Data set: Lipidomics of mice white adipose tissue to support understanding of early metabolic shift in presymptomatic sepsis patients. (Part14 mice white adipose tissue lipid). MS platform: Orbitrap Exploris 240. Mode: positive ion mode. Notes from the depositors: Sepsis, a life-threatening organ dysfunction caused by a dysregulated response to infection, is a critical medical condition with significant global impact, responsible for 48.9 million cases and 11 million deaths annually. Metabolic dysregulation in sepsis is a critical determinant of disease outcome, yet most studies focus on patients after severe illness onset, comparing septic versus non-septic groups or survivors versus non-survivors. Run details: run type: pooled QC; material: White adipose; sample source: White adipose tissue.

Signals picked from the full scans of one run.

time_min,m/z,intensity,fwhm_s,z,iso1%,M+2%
10.67,744.554,5.9e6,12,1,51,26
10.67,764.574,4.4e6,9,-,-,-
10.67,774.601,4.2e6,12,-,-,-
10.67,812.615,1.0e6,6,-,-,-
10.68,701.410,1.6e6,6,-,-,-
10.68,1398.988,1.5e6,4,-,-,-
10.68,1050.200,1.1e6,6,-,-,-
10.68,856.150,9.2e5,7,-,-,-
10.69,857.147,1.3e6,5,-,-,-
10.69,819.279,1.3e6,27,-,-,-
10.70,722.528,4.4e6,8,1,57,-
10.70,795.573,8.9e5,8,-,-,-
10.71,685.435,2.4e6,7,-,-,-
10.72,1100.265,3.0e6,12,-,-,-
10.72,703.214,1.2e6,117,-,-,-
10.72,982.314,1.2e6,6,-,-,-
10.72,1104.263,1.0e6,7,-,-,-
10.72,630.193,7.2e5,129,-,-,-
10.73,949.200,1.3e6,12,-,-,-
10.73,820.279,1.1e6,20,-,-,-
10.73,748.586,1.1e6,9,-,-,-
10.74,818.279,1.8e6,27,-,-,-
10.74,794.569,1.4e6,12,-,-,-
10.74,950.197,1.3e6,4,1,96,-
10.75,797.625,8.0e5,12,-,-,-
10.76,1011.252,8.0e5,9,-,-,-
10.76,1045.286,7.3e5,7,-,-,-
10.78,1012.262,5.3e6,9,1,85,-
10.78,990.234,3.0e6,9,-,-,-
10.78,1016.259,1.6e6,9,-,-,-
10.79,1042.296,2.5e6,7,1,71,61
10.79,952.198,8.0e5,9,-,-,-
10.79,1074.296,6.2e5,9,1,85,-
10.80,760.585,5.2e6,3,1,59,-
10.80,796.621,1.5e6,12,-,-,-
10.80,950.202,1.1e6,10,-,-,-
10.80,810.600,1.0e6,9,1,56,-
10.80,853.250,9.8e5,64,-,-,-
10.81,1014.260,3.8e6,10,1,62,-
10.81,1017.263,6.1e5,7,1,41,-
10.82,776.234,1.4e6,21,1,79,-
10.82,880.245,1.2e6,9,1,51,-
10.82,991.236,1.0e6,10,-,-,-
10.82,936.306,9.5e5,9,1,74,63
10.82,1006.170,6.4e5,7,1,99,-
10.83,594.509,8.4e5,17,-,-,-
10.86,821.277,6.2e5,16,-,-,-
10.87,540.535,1.7e6,10,1,40,-
10.91,745.594,2.5e6,14,-,-,-
10.93,1013.311,6.1e5,9,1,77,-
10.94,862.252,4.6e6,7,1,80,65
10.94,938.248,8.3e5,5,1,66,80
10.95,1119.220,7.3e5,11,-,-,-
10.96,1041.333,1.6e6,22,-,-,-
10.96,1229.987,6.7e5,10,-,-,-
10.97,744.591,4.9e6,16,-,-,-
10.97,629.454,9.1e5,10,1,54,-
10.97,614.484,8.2e5,12,1,32,-
10.98,817.193,2.0e6,9,1,83,71
10.98,824.616,6.1e5,12,-,-,-
10.99,608.525,7.6e6,8,1,38,11
10.99,634.594,1.6e6,8,-,-,-
10.99,338.277,1.1e6,8,-,-,-
10.99,1043.336,8.7e5,13,-,-,-
10.99,769.454,7.3e5,11,1,41,-
10.99,1120.220,7.0e5,12,-,-,-
10.99,1118.220,7.0e5,12,-,-,-
10.99,963.254,6.2e5,5,-,-,-
11.00,910.217,2.6e6,11,1,91,75
11.00,660.556,1.8e6,10,-,-,-
11.00,613.481,1.8e6,12,-,-,-
11.00,701.466,1.6e6,11,1,58,-
11.00,876.266,1.0e6,12,1,84,-
11.00,1252.284,6.5e5,14,-,-,-
11.00,895.188,6.5e5,10,-,-,-
11.01,1256.003,8.3e6,10,1,91,45
11.01,721.593,3.3e6,10,1,31,-
11.03,337.274,4.2e6,8,-,-,-
11.03,599.503,3.4e6,9,1,47,13
11.03,690.603,2.3e6,10,1,46,-
11.03,648.555,1.0e6,10,1,45,-
11.03,820.195,7.2e5,12,-,-,-
11.04,618.518,4.7e6,9,1,24,-
11.04,664.579,2.7e6,12,1,18,-
11.04,836.616,2.7e6,11,1,58,18
11.04,852.250,1.6e6,73,-,-,-
11.04,661.558,1.3e6,10,-,-,-
11.05,774.601,8.4e6,12,1,53,13
11.05,720.590,7.2e6,12,-,-,-
11.05,1104.171,3.5e6,12,1,111,-
11.05,1108.169,1.6e6,12,1,46,23
11.05,678.549,8.8e5,10,-,-,-
11.05,798.601,7.7e5,9,1,49,-
11.05,1106.260,6.4e5,25,-,-,-
11.06,812.616,8.5e6,11,1,55,-
11.06,702.214,2.0e6,123,-,-,-
11.06,766.536,8.2e5,11,-,-,-
11.07,1160.232,1.7e6,13,1,108,-
11.07,1132.200,8.6e5,15,-,-,-
11.08,1100.266,7.1e6,24,1,103,101
11.09,878.245,7.3e6,10,1,75,68
11.09,794.607,1.6e6,12,1,52,-
11.09,1133.201,9.9e5,15,1,98,52
11.09,801.162,7.8e5,11,-,-,-
11.12,752.559,5.1e6,12,1,48,-
11.12,630.509,6.7e5,10,1,50,-
11.12,802.163,6.3e5,10,-,-,-
11.14,1178.187,7.9e5,12,1,111,-
11.15,776.559,3.3e6,13,1,55,15
11.15,1180.187,1.1e6,12,1,69,44
11.17,674.184,7.4e5,10,-,-,-
11.18,778.245,7.6e5,8,-,-,-
11.19,670.188,7.6e6,10,1,60,43
11.21,774.253,6.2e6,10,1,75,54
11.21,224.128,9.2e5,143,-,-,-
11.22,968.206,7.1e6,10,1,92,86
11.22,1089.250,1.4e6,23,1,58,-
11.22,1024.268,1.0e6,9,1,82,58
11.22,720.294,7.3e5,8,1,70,39
11.23,1086.250,2.1e6,22,1,99,-
11.24,1050.204,1.9e6,26,-,-,-
11.26,1072.235,7.5e6,10,1,95,88
11.26,996.236,1.0e6,9,1,96,-
11.26,1071.218,7.1e5,10,-,-,-
11.28,1088.250,2.1e6,25,-,-,-
11.28,1051.205,7.1e5,13,1,33,-
11.29,1065.134,9.7e5,19,1,82,-
11.35,1148.306,2.1e6,11,1,108,108
11.35,776.231,1.1e6,9,1,72,-
11.37,746.605,2.6e6,24,1,47,-
11.39,851.252,1.9e6,75,-,-,-
11.39,824.617,7.1e5,14,-,-,-
11.39,1075.295,6.2e5,12,-,-,-
11.41,800.616,1.7e6,17,1,51,16
11.43,630.509,1.2e6,12,1,39,-
11.43,778.233,7.0e5,23,-,-,-
11.45,1222.325,1.7e6,14,1,114,-
11.48,862.251,3.6e6,13,1,75,69
11.48,817.193,3.4e6,11,1,78,69
11.48,855.149,2.9e6,13,1,74,69
11.48,859.147,7.7e5,11,1,43,-
11.50,820.193,1.3e6,11,1,47,24
11.50,835.116,6.3e5,11,-,-,-
11.54,876.267,8.6e5,11,1,85,71
11.55,1072.307,1.2e6,3,1,80,-
11.55,1075.301,7.9e5,3,-,-,-
11.55,1135.255,6.1e5,12,1,92,59
11.58,596.525,9.1e5,11,1,57,12
11.58,1114.318,6.1e5,11,-,-,-
11.60,1058.256,3.1e6,12,1,100,99
11.61,879.246,7.0e5,13,1,88,-
11.63,1087.289,6.2e5,7,1,85,-
11.64,1115.320,6.5e5,10,1,90,71
11.65,878.244,9.1e5,9,-,-,-
11.66,1041.301,7.2e5,11,-,-,-
11.69,984.237,8.5e6,13,1,94,83
11.69,796.622,7.9e5,15,-,-,-
11.69,1042.299,6.5e5,12,1,56,-
11.69,1040.297,6.3e5,11,-,-,-
11.71,663.496,6.5e5,12,1,55,-
11.73,658.541,1.4e6,11,1,49,-
11.73,1013.267,1.1e6,11,1,87,47
11.73,1012.265,1.0e6,12,-,-,-
11.74,774.253,5.7e6,19,1,75,55
11.78,1104.265,1.8e6,17,-,-,-
11.78,1105.173,1.3e6,17,-,-,-
11.78,1162.228,6.4e5,13,-,-,-
11.81,1100.266,4.8e6,16,1,95,98
11.81,1106.171,1.3e6,17,1,64,44
11.81,1104.174,1.3e6,17,-,-,-
11.81,1105.265,8.2e5,15,1,51,-
11.81,1160.233,6.7e5,15,1,96,-
11.82,660.556,2.2e6,11,1,42,-
11.82,1148.306,1.2e6,13,1,103,-
11.82,1065.134,6.4e5,21,-,-,-
11.82,681.482,6.3e5,13,1,42,-
11.84,1087.250,1.5e6,18,-,-,-
11.84,665.512,8.4e5,11,1,52,-
11.86,702.543,7.7e6,13,1,42,10
11.86,1072.234,5.7e6,13,1,97,89
11.86,801.620,2.1e6,15,1,29,-
11.86,1026.327,7.5e5,7,-,-,-
11.87,1118.222,8.2e5,15,1,110,-
11.87,1066.134,6.4e5,20,1,102,70
11.89,800.616,4.3e6,15,-,-,-
11.89,1088.249,1.5e6,19,1,63,-
11.89,1086.249,1.5e6,19,-,-,-
11.89,1072.305,7.4e5,3,1,82,100
11.89,794.569,6.4e5,11,1,49,19
11.89,778.231,6.3e5,80,-,-,-
11.94,770.569,9.9e5,13,1,57,-
11.96,960.361,1.6e6,11,1,84,74
11.96,622.541,1.1e6,13,1,50,11
12.00,684.557,1.1e6,15,-,-,-
12.01,1134.255,2.7e6,13,1,107,109
12.01,1165.285,7.4e5,11,1,57,-
12.03,1190.316,1.3e6,12,1,109,-
12.03,1162.290,9.4e5,11,1,111,-
12.06,1076.273,1.4e6,12,-,-,-
12.07,1079.265,8.8e5,13,1,57,-
12.08,752.559,8.0e6,13,1,50,13
12.08,1132.330,1.0e6,11,1,101,98
12.10,838.632,1.9e6,13,1,53,16
12.10,729.230,1.4e6,12,-,-,-
12.10,1077.271,1.4e6,13,1,97,-
12.13,788.269,4.1e6,11,1,74,61
12.13,728.229,2.0e6,11,-,-,-
12.13,730.228,1.1e6,12,1,52,-
12.18,1017.265,1.8e6,12,1,47,-
12.18,1010.250,7.7e5,12,-,-,-
12.19,759.638,3.8e6,14,1,47,15
12.19,1040.297,2.9e6,14,-,-,-
12.19,1043.297,1.7e6,14,1,50,23
12.19,728.559,1.1e6,14,1,43,-
12.19,608.525,8.7e5,12,-,-,-
12.19,1011.250,8.7e5,12,-,-,-
12.19,785.653,8.6e5,15,-,-,-
12.20,1005.166,3.6e6,12,1,93,88
12.20,990.188,1.1e6,11,-,-,-
12.21,1026.281,3.7e6,12,1,98,88
12.21,950.201,1.4e6,10,1,85,66
12.22,1016.266,3.3e6,12,-,-,-
12.22,1041.297,2.9e6,14,1,95,-
12.22,991.183,1.5e6,11,1,65,35
12.22,772.621,6.6e5,16,1,62,-
12.22,778.575,6.4e5,14,1,68,-
12.23,949.200,1.4e6,11,-,-,-
12.23,936.270,1.1e6,11,-,-,-
12.23,712.289,7.9e5,12,1,67,51
12.25,1224.324,6.2e5,13,1,66,-
12.27,967.316,6.9e5,49,-,-,-
12.29,1072.234,3.4e6,12,1,99,90
12.29,1009.165,1.6e6,15,-,-,-
12.29,1086.249,1.4e6,12,-,-,-
12.29,937.270,1.0e6,11,1,86,-
12.29,964.301,9.3e5,12,1,93,-
12.32,762.601,6.8e6,14,1,45,12
12.32,1101.267,5.7e6,13,1,97,60
12.32,1100.266,5.0e6,14,-,-,-
12.32,1087.251,1.4e6,13,1,97,-
12.32,1010.166,1.1e6,14,1,88,-
12.33,1075.232,2.0e6,12,1,52,26
12.35,744.261,6.9e5,14,-,-,-
12.36,740.266,3.3e6,10,1,72,51
12.36,1149.308,1.2e6,12,1,100,66
12.37,1162.285,1.2e6,11,1,113,105
12.39,610.221,3.7e6,12,1,57,40
12.40,1134.254,6.7e6,12,1,101,105
12.40,1190.316,2.4e6,13,1,95,100
12.40,1148.308,1.1e6,13,-,-,-
12.40,1176.294,6.2e5,13,1,108,102
12.44,622.221,6.9e5,11,1,52,45
12.49,834.259,2.4e6,16,1,79,65
12.55,1011.328,1.6e6,10,-,-,-
12.57,702.567,7.8e5,11,1,56,-
12.58,1010.326,1.9e6,10,-,-,-
12.58,1012.324,1.6e6,9,1,68,41
12.58,281.051,7.8e5,7,-,-,-
12.58,672.262,7.2e5,10,1,58,-
12.59,938.285,4.1e6,10,1,85,78
12.60,1087.249,1.2e6,11,-,-,-
12.60,203.081,8.4e5,11,-,-,-
12.61,815.213,4.1e6,12,-,-,-
12.61,952.360,2.6e6,12,-,-,-
12.61,671.263,1.9e6,12,-,-,-
12.61,933.324,1.8e6,12,-,-,-
12.61,818.213,1.6e6,10,1,53,-
12.61,590.484,9.6e5,11,-,-,-
12.61,907.314,8.7e5,10,-,-,-
12.61,308.026,7.8e5,12,-,-,-
12.61,878.276,7.3e5,12,-,-,-
12.62,934.346,5.9e6,11,-,-,-
12.62,892.183,4.8e6,11,1,77,68
12.62,936.346,3.9e6,10,1,49,-
12.62,584.525,2.8e6,11,1,35,-
12.62,356.070,1.3e6,12,-,-,-
12.62,894.148,1.2e6,11,-,-,-
12.62,357.067,9.8e5,9,-,-,-
12.62,634.541,9.7e5,13,-,-,-
12.62,1028.178,9.1e5,12,-,-,-
12.62,429.089,8.8e5,11,-,-,-
12.63,893.207,3.3e6,12,1,69,-
12.63,605.454,1.2e6,12,-,-,-
12.63,285.010,1.2e6,10,-,-,-
12.63,445.120,1.1e6,14,1,40,-
12.63,415.037,1.0e6,10,1,33,-
12.63,1088.251,9.8e5,12,1,67,-
12.63,223.078,8.8e5,12,-,-,-
12.63,300.062,7.6e5,8,-,-,-
12.64,950.360,8.3e6,12,1,60,-
12.64,817.213,3.1e6,10,-,-,-
12.64,589.480,2.5e6,11,-,-,-
12.64,268.978,2.0e6,12,1,14,-
12.64,203.086,1.8e6,11,-,-,-
12.64,953.360,1.2e6,10,-,-,-
12.64,877.275,7.7e5,10,-,-,-
12.64,1051.160,7.4e5,5,-,-,-
12.64,223.328,7.1e5,10,-,-,-
12.64,944.310,6.4e5,11,1,72,-
12.66,202.078,7.7e6,12,-,-,-
12.66,811.669,5.2e6,14,-,-,-
12.66,935.348,4.7e6,11,-,-,-
12.66,816.215,3.4e6,11,-,-,-
12.66,914.233,2.6e6,16,1,64,46
12.66,359.028,2.2e6,10,1,26,-
12.66,900.294,1.9e6,12,-,-,-
12.66,1029.176,7.8e5,15,1,93,64
12.66,1065.136,6.4e5,13,-,-,-
12.67,1100.265,5.5e6,13,1,96,103
12.67,355.070,3.7e6,12,-,-,-
12.67,299.062,2.7e6,12,-,-,-
12.67,893.448,1.4e6,10,1,85,-
12.67,1066.137,8.4e5,4,1,84,-
12.67,223.577,6.2e5,11,-,-,-
12.68,1086.247,9.5e5,14,-,-,-
12.68,906.314,9.4e5,13,-,-,-
12.68,813.675,8.8e5,12,-,-,-
12.68,917.229,6.7e5,12,-,-,-
12.68,918.311,6.6e5,9,-,-,-
12.69,1072.235,2.0e6,12,1,89,81
12.69,919.309,1.9e6,12,-,-,-
12.70,728.558,1.1e6,16,1,56,-
12.70,1027.176,8.0e5,8,-,-,-
12.71,786.657,8.9e5,14,-,-,-
12.74,812.672,2.5e6,15,-,-,-
12.74,810.597,1.7e6,12,1,44,-
12.75,964.301,6.8e6,11,1,86,82
12.75,936.270,7.4e5,10,-,-,-
12.76,776.232,1.1e6,24,-,-,-
12.79,785.654,1.8e6,12,-,-,-
12.79,937.270,7.3e5,9,-,-,-
12.81,686.573,6.3e5,11,1,53,-
12.83,657.528,1.2e6,12,1,22,-
12.83,677.455,1.1e6,12,1,48,16
12.85,990.186,1.9e6,10,-,-,-
12.86,661.480,1.2e6,11,1,47,14
12.87,656.525,2.4e6,11,-,-,-
12.88,742.196,7.1e6,12,-,-,-
12.89,743.194,5.7e6,12,1,49,22
12.92,846.310,7.6e5,10,1,83,61
12.92,950.201,7.4e5,18,-,-,-
12.94,823.278,6.5e5,11,1,38,-
12.96,796.585,1.9e6,12,1,48,-
12.97,951.199,7.9e5,19,1,61,-
12.98,615.496,5.3e6,9,1,42,-
12.98,660.555,1.9e6,17,1,48,13
12.98,612.547,9.6e5,10,1,25,-
12.98,949.199,8.0e5,11,-,-,-
13.00,631.470,2.7e6,10,1,45,14
13.00,638.572,1.0e6,7,1,41,-
13.01,668.263,2.8e6,9,1,58,38
13.01,665.511,7.6e5,14,1,47,-
13.03,1077.269,6.3e5,8,1,104,83
13.07,566.551,9.5e5,8,1,45,-
13.07,1018.267,9.0e5,6,-,-,-
13.07,864.647,8.4e5,6,1,43,-
13.07,548.540,6.4e5,7,1,54,-
13.09,991.184,4.8e6,5,1,64,35
13.09,1005.167,4.7e6,6,1,97,92
13.09,990.189,4.3e6,5,-,-,-
13.09,985.344,6.4e5,5,-,-,-
13.10,971.207,2.1e6,6,1,50,-
13.10,877.161,2.0e6,6,1,88,83
13.10,1010.325,2.0e6,11,1,92,77
13.10,838.633,1.1e6,9,-,-,-
13.10,985.103,7.2e5,8,1,78,-
13.11,968.210,5.8e6,6,1,89,-
13.11,967.211,5.6e6,6,-,-,-
13.11,1073.235,5.5e6,5,1,88,57
13.11,1049.206,5.1e6,6,1,37,-
13.11,1149.307,2.1e6,6,1,100,70
13.11,1011.252,1.8e6,6,-,-,-
13.11,1148.308,1.8e6,8,-,-,-
13.11,1010.252,1.7e6,6,-,-,-
13.11,1028.179,1.4e6,6,1,84,-
13.11,1051.155,1.2e6,5,1,80,49
13.11,676.552,9.8e5,6,1,47,-
13.11,708.512,8.8e5,11,-,-,-
13.11,1050.152,7.9e5,4,-,-,-
13.11,723.534,7.3e5,4,-,-,-
13.11,750.555,7.0e5,4,-,-,-
13.12,1072.234,5.1e6,5,-,-,-
13.12,1088.249,3.0e6,5,1,54,40
13.12,814.633,2.7e6,8,1,60,19
13.12,1086.248,2.6e6,6,1,103,-
13.12,1161.229,1.7e6,5,-,-,-
13.12,1065.133,1.3e6,5,1,77,87
13.12,1042.226,1.2e6,4,1,91,-
13.12,1027.181,1.1e6,5,-,-,-
13.12,891.211,9.7e5,4,-,-,-
13.12,722.528,8.4e5,5,-,-,-
13.13,1176.293,1.8e6,5,1,93,84
13.13,1160.232,1.4e6,5,-,-,-
13.13,686.573,1.3e6,5,1,49,-
13.13,1104.172,1.1e6,4,1,109,-
13.13,991.239,1.0e6,25,-,-,-
13.13,1025.263,6.8e5,6,-,-,-
13.14,1118.223,2.9e6,5,1,108,87
13.14,1162.291,2.4e6,4,1,104,-
13.14,1195.313,1.8e6,3,1,50,-
